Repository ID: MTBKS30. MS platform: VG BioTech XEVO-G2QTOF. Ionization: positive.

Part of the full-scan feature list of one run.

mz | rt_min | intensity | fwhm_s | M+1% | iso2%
552.232 | 6.19 | 3.1e2 | 1 | - | -
567.230 | 6.20 | 6.7e2 | 1 | - | -
549.214 | 6.20 | 6.6e2 | 3 | 31 | -
533.213 | 6.20 | 3.5e2 | 2 | - | -
224.160 | 6.20 | 2.9e2 | 1 | - | -
568.233 | 6.20 | 3.0e2 | 2 | - | -
567.219 | 6.21 | 7.1e2 | 1 | - | -
517.224 | 6.21 | 7.1e2 | 3 | - | -
569.235 | 6.21 | 5.7e2 | 1 | - | -
437.269 | 6.21 | 5.0e2 | 4 | - | -
567.226 | 6.22 | 6.8e2 | 1 | - | -
391.267 | 6.22 | 3.7e2 | 1 | - | -
517.208 | 6.22 | 3.0e2 | 2 | - | -
226.177 | 6.22 | 4.6e2 | 1 | - | -
419.256 | 6.22 | 3.7e2 | 2 | - | -
517.232 | 6.23 | 6.1e2 | 2 | - | -
153.124 | 6.23 | 3.5e2 | 1 | - | -
533.231 | 6.23 | 3.7e2 | 4 | - | -
485.250 | 6.23 | 3.1e2 | 3 | - | -
533.221 | 6.23 | 5.3e2 | 0 | - | -
436.256 | 6.24 | 3.8e2 | 3 | - | -
533.210 | 6.24 | 3.0e2 | 2 | - | -
1057.516 | 6.26 | 5.8e2 | 2 | 82 | -
453.273 | 6.26 | 3.6e2 | 2 | - | -
1137.480 | 6.26 | 5.4e2 | 3 | - | -
417.240 | 6.26 | 3.1e2 | 2 | - | -
130.964 | 6.26 | 3.1e2 | 2 | - | -
453.264 | 6.26 | 5.2e2 | 3 | - | -
586.281 | 6.27 | 3.7e2 | 1 | - | -
110.019 | 6.27 | 3.2e2 | 3 | - | -
607.197 | 6.27 | 3.9e2 | 1 | - | -
1057.504 | 6.27 | 3.8e2 | 1 | 65 | -
553.238 | 6.28 | 5.3e2 | 3 | 25 | -
169.978 | 6.28 | 2.9e2 | 4 | - | -
435.240 | 6.28 | 3.3e2 | 1 | - | -
128.953 | 6.29 | 3.0e2 | 1 | - | -
471.279 | 6.29 | 6.2e2 | 1 | 42 | -
125.097 | 6.29 | 7.4e2 | 1 | - | -
552.244 | 6.30 | 3.0e2 | 1 | - | -
224.164 | 6.30 | 3.1e2 | 1 | - | -
153.124 | 6.30 | 3.0e2 | 1 | - | -
549.214 | 6.31 | 4.3e2 | 1 | - | -
153.129 | 6.31 | 3.0e2 | 1 | - | -
224.161 | 6.32 | 3.8e2 | 1 | - | -
505.186 | 6.32 | 3.6e2 | 2 | - | -
295.227 | 6.32 | 3.4e2 | 2 | - | -
551.225 | 6.33 | 3.5e2 | 1 | - | -
551.242 | 6.33 | 2.9e2 | 1 | - | -
153.130 | 6.34 | 3.0e2 | 1 | - | -
224.168 | 6.35 | 3.0e2 | 1 | - | -
130.966 | 6.36 | 3.3e2 | 2 | - | -
169.975 | 6.36 | 3.1e2 | 1 | - | -
224.164 | 6.37 | 3.7e2 | 3 | - | -
153.127 | 6.37 | 3.2e2 | 2 | - | -
453.262 | 6.38 | 3.0e2 | 1 | - | -
169.977 | 6.38 | 3.2e2 | 4 | - | -
184.985 | 6.38 | 3.0e2 | 2 | - | -
130.007 | 6.39 | 4.1e2 | 3 | - | -
451.244 | 6.39 | 3.8e2 | 1 | - | -
515.218 | 6.40 | 5.3e2 | 1 | - | -
451.251 | 6.40 | 4.1e2 | 2 | - | -
469.261 | 6.41 | 3.0e2 | 1 | - | -
130.005 | 6.41 | 3.0e2 | 2 | - | -
532.328 | 6.42 | 2.9e2 | 1 | 23 | -
516.225 | 6.43 | 3.7e2 | 1 | - | -
184.984 | 6.44 | 2.9e2 | 3 | - | -
169.978 | 6.44 | 3.8e2 | 1 | - | -
110.020 | 6.45 | 3.3e2 | 1 | - | -
153.127 | 6.45 | 3.5e2 | 6 | - | -
516.211 | 6.46 | 3.5e2 | 1 | - | -
295.227 | 6.46 | 3.0e2 | 2 | - | -
515.198 | 6.46 | 3.1e2 | 1 | - | -
130.008 | 6.47 | 4.4e2 | 1 | - | -
128.951 | 6.47 | 3.3e2 | 1 | - | -
267.171 | 6.51 | 5.0e2 | 1 | - | -
436.257 | 6.51 | 4.1e2 | 1 | - | -
293.190 | 6.52 | 6.0e2 | 1 | - | -
471.273 | 6.52 | 5.4e2 | 2 | - | -
535.238 | 6.52 | 3.9e2 | 3 | - | -
553.244 | 6.53 | 3.6e2 | 1 | - | -
436.257 | 6.53 | 3.9e2 | 2 | - | -
153.125 | 6.53 | 3.8e2 | 2 | - | -
142.121 | 6.53 | 3.2e2 | 1 | - | -
267.173 | 6.53 | 4.0e2 | 1 | - | -
224.163 | 6.53 | 4.0e2 | 1 | - | -
158.002 | 6.54 | 6.9e2 | 6 | - | -
453.263 | 6.54 | 6.7e2 | 2 | - | -
293.194 | 6.54 | 4.0e2 | 1 | 24 | -
283.170 | 6.54 | 4.2e2 | 1 | - | -
455.284 | 6.55 | 3.2e2 | 1 | - | -
471.272 | 6.56 | 5.1e2 | 2 | - | -
169.977 | 6.57 | 3.6e2 | 2 | - | -
453.276 | 6.58 | 3.0e2 | 1 | - | -
110.019 | 6.59 | 4.4e2 | 0 | - | -
224.164 | 6.59 | 3.5e2 | 5 | - | -
143.038 | 6.60 | 3.1e2 | 1 | - | -
158.003 | 6.61 | 5.7e2 | 2 | - | -
528.206 | 6.62 | 2.9e2 | 1 | - | -
130.011 | 6.62 | 3.4e2 | 1 | - | -
130.966 | 6.62 | 2.9e2 | 3 | - | -
527.185 | 6.62 | 6.1e2 | 2 | - | -
493.188 | 6.63 | 5.5e2 | 1 | - | -
158.005 | 6.63 | 4.9e2 | 1 | - | -
90.506 | 6.63 | 2.9e2 | 2 | - | -
493.182 | 6.63 | 3.6e2 | 1 | - | -
533.217 | 6.63 | 5.2e2 | 1 | - | -
527.192 | 6.65 | 6.1e2 | 1 | - | -
453.266 | 6.65 | 3.3e2 | 1 | - | -
139.986 | 6.65 | 3.1e2 | 1 | - | -
158.958 | 6.66 | 5.4e2 | 1 | - | -
130.006 | 6.66 | 3.6e2 | 1 | - | -
157.999 | 6.66 | 6.5e2 | 1 | - | -
184.986 | 6.66 | 3.5e2 | 1 | - | -
224.162 | 6.67 | 3.5e2 | 1 | - | -
552.237 | 6.68 | 3.7e2 | 1 | - | -
534.227 | 6.68 | 3.0e2 | 2 | - | -
533.217 | 6.69 | 5.3e2 | 1 | - | -
533.226 | 6.69 | 6.3e2 | 1 | - | -
551.238 | 6.69 | 6.7e2 | 2 | - | -
130.008 | 6.69 | 3.3e2 | 3 | - | -
158.961 | 6.69 | 7.8e2 | 18 | - | -
169.085 | 6.70 | 5.6e2 | 3 | - | -
749.368 | 6.71 | 7.4e2 | 1 | - | -
766.401 | 6.71 | 5.6e2 | 2 | - | -
169.085 | 6.72 | 4.9e2 | 2 | - | -
767.408 | 6.72 | 3.1e2 | 2 | - | -
750.378 | 6.73 | 4.9e2 | 2 | - | -
749.358 | 6.73 | 4.3e2 | 1 | - | -
184.984 | 6.73 | 4.1e2 | 2 | - | -
405.275 | 6.74 | 3.0e2 | 1 | - | -
424.286 | 6.74 | 3.6e2 | 1 | - | -
139.986 | 6.74 | 3.2e2 | 1 | - | -
517.222 | 6.75 | 3.0e2 | 3 | - | -
130.007 | 6.75 | 4.2e2 | 3 | - | -
224.164 | 6.76 | 5.1e2 | 4 | - | -
157.999 | 6.78 | 4.7e2 | 2 | - | -
158.003 | 6.79 | 7.2e2 | 6 | - | -
283.169 | 6.79 | 5.2e2 | 1 | - | -
130.009 | 6.79 | 3.4e2 | 1 | - | -
110.019 | 6.79 | 3.4e2 | 3 | - | -
283.174 | 6.80 | 3.5e2 | 3 | - | -
184.987 | 6.81 | 3.8e2 | 4 | - | -
453.260 | 6.82 | 3.4e2 | 1 | - | -
111.521 | 6.82 | 3.2e2 | 1 | - | -
453.265 | 6.83 | 5.6e2 | 2 | - | -
437.269 | 6.83 | 7.2e2 | 3 | - | -
267.174 | 6.84 | 5.0e2 | 2 | - | -
147.932 | 6.85 | 2.9e2 | 1 | - | -
184.985 | 6.86 | 3.2e2 | 3 | - | -
284.170 | 6.86 | 3.4e2 | 0 | - | -
110.020 | 6.86 | 3.6e2 | 2 | - | -
284.106 | 6.87 | 4.3e2 | 1 | - | -
505.311 | 6.87 | 3.3e2 | 1 | - | -
471.261 | 6.87 | 5.3e2 | 1 | - | -
267.172 | 6.87 | 3.8e2 | 2 | - | -
996.508 | 6.87 | 3.5e2 | 0 | - | -
139.988 | 6.87 | 2.9e2 | 3 | - | -
1013.528 | 6.87 | 3.1e2 | 1 | - | -
425.305 | 6.87 | 5.5e2 | 2 | - | -
533.330 | 6.88 | 5.2e2 | 1 | - | -
955.515 | 6.88 | 5.2e2 | 1 | - | -
996.541 | 6.88 | 3.3e2 | 2 | - | -
452.254 | 6.88 | 6.5e2 | 1 | - | -
506.234 | 6.89 | 6.5e2 | 1 | - | -
759.876 | 6.89 | 3.7e2 | 1 | - | -
281.156 | 6.89 | 3.6e2 | 2 | - | -
509.259 | 6.89 | 3.0e2 | 2 | 52 | -
266.631 | 6.89 | 5.5e2 | 3 | - | -
990.555 | 6.89 | 3.8e2 | 2 | - | -
1001.506 | 6.89 | 7.9e2 | 0 | - | -
497.223 | 6.89 | 6.1e2 | 2 | - | -
434.249 | 6.89 | 5.6e2 | 2 | - | -
530.302 | 6.89 | 3.9e2 | 1 | - | -
937.481 | 6.89 | 3.4e2 | 1 | - | -
758.892 | 6.89 | 3.2e2 | 1 | - | -
977.535 | 6.89 | 3.0e2 | 1 | - | -
284.125 | 6.89 | 3.0e2 | 1 | - | -
516.231 | 6.89 | 6.8e2 | 3 | - | -
759.855 | 6.89 | 5.8e2 | 1 | - | -
530.312 | 6.89 | 5.3e2 | 4 | 35 | -
181.121 | 6.89 | 4.3e2 | 1 | - | -
425.310 | 6.89 | 3.7e2 | 1 | - | -
1003.496 | 6.89 | 3.6e2 | 2 | 47 | -
506.725 | 6.89 | 3.1e2 | 2 | - | -
173.099 | 6.90 | 6.8e2 | 1 | - | -
956.532 | 6.90 | 6.6e2 | 1 | - | -
1018.599 | 6.90 | 6.4e2 | 2 | - | -
527.229 | 6.90 | 5.5e2 | 2 | - | -
757.363 | 6.90 | 5.4e2 | 1 | - | -
305.118 | 6.90 | 5.2e2 | 3 | 30 | -
304.625 | 6.90 | 4.1e2 | 1 | - | -
986.517 | 6.90 | 3.1e2 | 0 | - | -
956.514 | 6.90 | 6.5e2 | 1 | - | -
247.151 | 6.90 | 5.9e2 | 3 | - | -
526.245 | 6.90 | 5.6e2 | 1 | - | -
283.627 | 6.90 | 3.4e2 | 1 | - | -
514.239 | 6.90 | 3.1e2 | 2 | - | -
453.263 | 6.90 | 2.9e2 | 0 | - | -
282.608 | 6.90 | 6.9e2 | 2 | - | -
505.283 | 6.90 | 3.7e2 | 1 | - | -
749.384 | 6.90 | 4.4e2 | 1 | 57 | -
516.729 | 6.90 | 4.0e2 | 2 | 67 | -
435.252 | 6.90 | 3.9e2 | 0 | - | -
285.103 | 6.90 | 3.8e2 | 1 | - | -
181.125 | 6.90 | 3.0e2 | 1 | - | -
985.514 | 6.91 | 4.7e2 | 2 | 67 | -
247.148 | 6.91 | 4.3e2 | 2 | - | -
173.096 | 6.91 | 6.9e2 | 2 | - | -
938.516 | 6.91 | 6.6e2 | 3 | 36 | -
760.364 | 6.91 | 5.4e2 | 1 | - | -
990.571 | 6.91 | 3.8e2 | 2 | - | -
498.224 | 6.91 | 5.2e2 | 1 | 38 | -
498.762 | 6.91 | 4.2e2 | 1 | - | -
571.342 | 6.91 | 3.1e2 | 1 | - | -
181.120 | 6.91 | 5.8e2 | 2 | - | -
305.120 | 6.91 | 5.5e2 | 2 | - | -
518.312 | 6.91 | 5.0e2 | 1 | - | -
416.232 | 6.91 | 3.6e2 | 2 | - | -
304.621 | 6.91 | 3.4e2 | 2 | - | -
126.099 | 6.91 | 3.2e2 | 1 | - | -
498.255 | 6.91 | 3.1e2 | 2 | - | -
266.632 | 6.91 | 5.7e2 | 1 | - | -
506.744 | 6.91 | 4.5e2 | 1 | - | -
453.259 | 6.91 | 3.8e2 | 1 | - | -
151.076 | 6.91 | 3.4e2 | 2 | - | -
757.375 | 6.91 | 3.1e2 | 1 | 132 | -
284.107 | 6.92 | 7.1e2 | 3 | - | -
515.737 | 6.92 | 5.3e2 | 1 | - | -
1019.599 | 6.92 | 4.2e2 | 2 | - | -
274.622 | 6.92 | 4.5e2 | 1 | 22 | -
990.550 | 6.92 | 3.9e2 | 2 | - | -
530.319 | 6.92 | 6.0e2 | 1 | 21 | -
452.261 | 6.92 | 5.9e2 | 1 | - | -
184.986 | 6.92 | 3.5e2 | 1 | - | -
514.232 | 6.92 | 3.1e2 | 1 | - | -
199.132 | 6.92 | 3.2e2 | 1 | - | -
996.515 | 6.93 | 5.3e2 | 2 | - | -
1014.505 | 6.93 | 5.0e2 | 1 | - | -
285.107 | 6.93 | 3.2e2 | 1 | - | -
515.723 | 6.93 | 4.1e2 | 1 | - | -
228.196 | 6.93 | 3.7e2 | 1 | - | -
158.960 | 6.94 | 4.6e2 | 3 | - | -
758.351 | 6.94 | 3.5e2 | 0 | 79 | -
282.603 | 6.94 | 4.1e2 | 1 | - | -
284.111 | 6.94 | 5.1e2 | 1 | - | -
1019.602 | 6.94 | 3.1e2 | 1 | - | -
976.529 | 6.94 | 3.0e2 | 1 | - | -
302.190 | 6.94 | 4.5e2 | 1 | - | -
1018.586 | 6.95 | 3.3e2 | 1 | - | -
170.088 | 6.95 | 3.9e2 | 1 | - | -
530.307 | 6.95 | 3.0e2 | 1 | - | -
533.330 | 6.96 | 4.3e2 | 1 | - | -
224.164 | 6.96 | 3.4e2 | 2 | - | -
130.011 | 6.97 | 3.0e2 | 1 | - | -
525.222 | 6.98 | 5.2e2 | 1 | - | -
110.020 | 6.98 | 4.3e2 | 1 | - | -
139.988 | 6.98 | 3.6e2 | 4 | - | -
301.181 | 6.98 | 6.7e2 | 1 | - | -
130.007 | 6.98 | 3.1e2 | 3 | - | -
184.984 | 6.98 | 3.0e2 | 1 | - | -
90.506 | 6.98 | 4.1e2 | 1 | - | -
470.256 | 6.98 | 3.4e2 | 1 | - | -
158.154 | 6.99 | 3.2e2 | 1 | - | -
224.171 | 6.99 | 3.9e2 | 0 | - | -
184.988 | 6.99 | 3.5e2 | 1 | - | -
525.232 | 7.01 | 2.9e2 | 1 | - | -
267.174 | 7.01 | 3.6e2 | 1 | - | -
184.985 | 7.01 | 3.4e2 | 1 | - | -
158.961 | 7.02 | 6.9e2 | 4 | - | -
169.975 | 7.02 | 3.5e2 | 1 | - | -
471.272 | 7.02 | 3.4e2 | 2 | - | -
267.176 | 7.02 | 5.0e2 | 1 | - | -
435.250 | 7.02 | 4.8e2 | 1 | - | -
488.298 | 7.02 | 4.2e2 | 2 | - | -
143.040 | 7.02 | 2.9e2 | 1 | - | -
469.264 | 7.03 | 6.4e2 | 1 | - | -
158.003 | 7.03 | 6.3e2 | 8 | - | -
435.256 | 7.03 | 5.4e2 | 1 | - | -
516.328 | 7.03 | 5.6e2 | 1 | - | -
267.175 | 7.05 | 3.3e2 | 1 | - | -
435.245 | 7.05 | 3.0e2 | 1 | - | -
224.162 | 7.06 | 3.4e2 | 2 | - | -
435.263 | 7.06 | 2.9e2 | 1 | - | -
110.020 | 7.07 | 5.0e2 | 1 | - | -
224.166 | 7.08 | 4.0e2 | 3 | - | -
90.504 | 7.09 | 4.5e2 | 0 | - | -
224.170 | 7.10 | 3.9e2 | 1 | - | -
224.165 | 7.11 | 4.0e2 | 1 | - | -
158.963 | 7.11 | 5.0e2 | 1 | - | -
224.167 | 7.11 | 3.6e2 | 0 | - | -
139.988 | 7.12 | 3.2e2 | 3 | - | -
158.960 | 7.13 | 5.6e2 | 1 | - | -
158.962 | 7.13 | 5.9e2 | 1 | - | -
111.523 | 7.14 | 3.1e2 | 1 | - | -
130.007 | 7.14 | 3.8e2 | 2 | - | -
224.164 | 7.15 | 4.3e2 | 1 | - | -
184.987 | 7.16 | 3.3e2 | 2 | - | -
453.264 | 7.16 | 3.9e2 | 1 | - | -
435.254 | 7.17 | 3.2e2 | 1 | - | -
453.274 | 7.17 | 4.0e2 | 1 | - | -
110.020 | 7.18 | 3.7e2 | 2 | - | -
171.102 | 7.18 | 3.8e2 | 2 | - | -
283.166 | 7.18 | 5.0e2 | 1 | - | -
435.255 | 7.18 | 6.6e2 | 1 | - | -
453.257 | 7.18 | 3.3e2 | 0 | - | -
90.505 | 7.19 | 4.2e2 | 1 | - | -
158.961 | 7.19 | 7.5e2 | 2 | - | -
130.009 | 7.19 | 3.8e2 | 2 | - | -
453.266 | 7.19 | 3.3e2 | 1 | - | -
184.983 | 7.20 | 3.4e2 | 1 | - | -
130.008 | 7.21 | 3.3e2 | 2 | - | -
158.958 | 7.21 | 4.2e2 | 0 | - | -
487.289 | 7.23 | 3.1e2 | 1 | 47 | -
416.233 | 7.23 | 3.1e2 | 1 | - | -
451.264 | 7.23 | 6.5e2 | 1 | - | -
515.320 | 7.23 | 3.6e2 | 4 | - | -
139.988 | 7.23 | 3.3e2 | 1 | - | -
111.522 | 7.24 | 3.4e2 | 2 | - | -
508.215 | 7.24 | 2.9e2 | 1 | - | -
452.248 | 7.24 | 6.0e2 | 1 | - | -
110.020 | 7.24 | 3.1e2 | 2 | - | -
415.226 | 7.24 | 8.0e2 | 3 | - | -
130.006 | 7.26 | 3.2e2 | 0 | - | -
514.330 | 7.26 | 4.2e2 | 1 | - | -
514.312 | 7.26 | 7.4e2 | 1 | - | -
451.242 | 7.27 | 7.1e2 | 1 | - | -
111.520 | 7.27 | 3.6e2 | 1 | - | -
224.164 | 7.30 | 4.5e2 | 2 | - | -
90.506 | 7.30 | 3.2e2 | 4 | - | -
184.989 | 7.31 | 3.3e2 | 3 | - | -
139.987 | 7.31 | 3.8e2 | 2 | - | -
158.001 | 7.32 | 6.5e2 | 2 | - | -
228.269 | 7.32 | 5.8e2 | 1 | - | -
486.296 | 7.32 | 3.1e2 | 1 | - | -
514.317 | 7.33 | 4.5e2 | 1 | 38 | -
283.168 | 7.33 | 3.1e2 | 1 | - | -
142.120 | 7.36 | 3.1e2 | 1 | - | -
110.020 | 7.36 | 2.9e2 | 3 | - | -
224.166 | 7.38 | 3.7e2 | 1 | - | -
311.203 | 7.39 | 6.8e2 | 2 | - | -
284.613 | 7.39 | 3.4e2 | 1 | - | -
267.175 | 7.39 | 6.9e2 | 1 | - | -
436.257 | 7.40 | 5.1e2 | 3 | - | -
293.188 | 7.40 | 4.3e2 | 3 | - | -
158.004 | 7.40 | 4.6e2 | 2 | - | -
293.194 | 7.41 | 4.4e2 | 1 | - | -
267.177 | 7.41 | 6.1e2 | 2 | - | -
184.986 | 7.41 | 4.0e2 | 6 | - | -
130.006 | 7.42 | 3.2e2 | 1 | - | -
267.174 | 7.42 | 4.3e2 | 1 | - | -
130.010 | 7.42 | 3.3e2 | 1 | - | -
113.016 | 7.43 | 2.9e2 | 1 | - | -
90.508 | 7.44 | 3.2e2 | 1 | - | -
158.000 | 7.46 | 5.2e2 | 1 | - | -
224.164 | 7.46 | 4.0e2 | 1 | - | -
184.988 | 7.46 | 3.9e2 | 1 | - | -
111.521 | 7.47 | 3.7e2 | 1 | - | -
387.181 | 7.49 | 3.2e2 | 3 | - | -
224.165 | 7.49 | 3.6e2 | 2 | - | -
90.506 | 7.50 | 4.3e2 | 1 | - | -
139.989 | 7.51 | 3.2e2 | 6 | - | -
224.165 | 7.53 | 4.0e2 | 1 | - | -
184.986 | 7.54 | 4.5e2 | 2 | - | -
158.003 | 7.54 | 5.8e2 | 5 | - | -
316.284 | 7.54 | 3.3e2 | 1 | - | -
130.007 | 7.54 | 3.2e2 | 1 | - | -
580.327 | 7.55 | 3.6e2 | 2 | - | -
157.999 | 7.55 | 3.0e2 | 1 | - | -
497.275 | 7.56 | 3.0e2 | 2 | - | -
142.123 | 7.56 | 3.0e2 | 3 | - | -
316.289 | 7.56 | 3.0e2 | 1 | 34 | -
130.010 | 7.57 | 3.1e2 | 1 | - | -
224.165 | 7.58 | 3.7e2 | 3 | - | -
139.986 | 7.60 | 3.6e2 | 1 | - | -
158.003 | 7.60 | 4.6e2 | 2 | - | -
224.165 | 7.62 | 4.3e2 | 2 | - | -
158.961 | 7.63 | 4.9e2 | 6 | - | -
90.508 | 7.65 | 3.0e2 | 1 | - | -
90.505 | 7.65 | 4.5e2 | 3 | - | -
224.166 | 7.66 | 4.4e2 | 2 | - | -
158.964 | 7.66 | 3.6e2 | 2 | - | -
184.986 | 7.67 | 5.7e2 | 2 | - | -
142.121 | 7.67 | 2.9e2 | 1 | - | -
111.521 | 7.67 | 4.2e2 | 3 | - | -
139.987 | 7.67 | 4.0e2 | 1 | - | -
90.507 | 7.67 | 3.7e2 | 1 | - | -
130.008 | 7.68 | 3.1e2 | 4 | - | -
172.167 | 7.69 | 3.0e2 | 1 | - | -
158.002 | 7.69 | 5.5e2 | 3 | - | -
142.124 | 7.70 | 2.9e2 | 1 | - | -
90.505 | 7.70 | 3.2e2 | 1 | - | -
172.170 | 7.70 | 7.0e2 | 3 | - | -
184.982 | 7.72 | 3.7e2 | 1 | - | -
158.963 | 7.73 | 3.1e2 | 2 | - | -
90.505 | 7.73 | 4.2e2 | 1 | - | -
142.121 | 7.73 | 3.4e2 | 2 | - | -
224.162 | 7.76 | 4.0e2 | 4 | - | -
158.003 | 7.76 | 6.8e2 | 7 | - | -
139.990 | 7.77 | 3.1e2 | 1 | - | -
113.016 | 7.77 | 2.9e2 | 2 | - | -
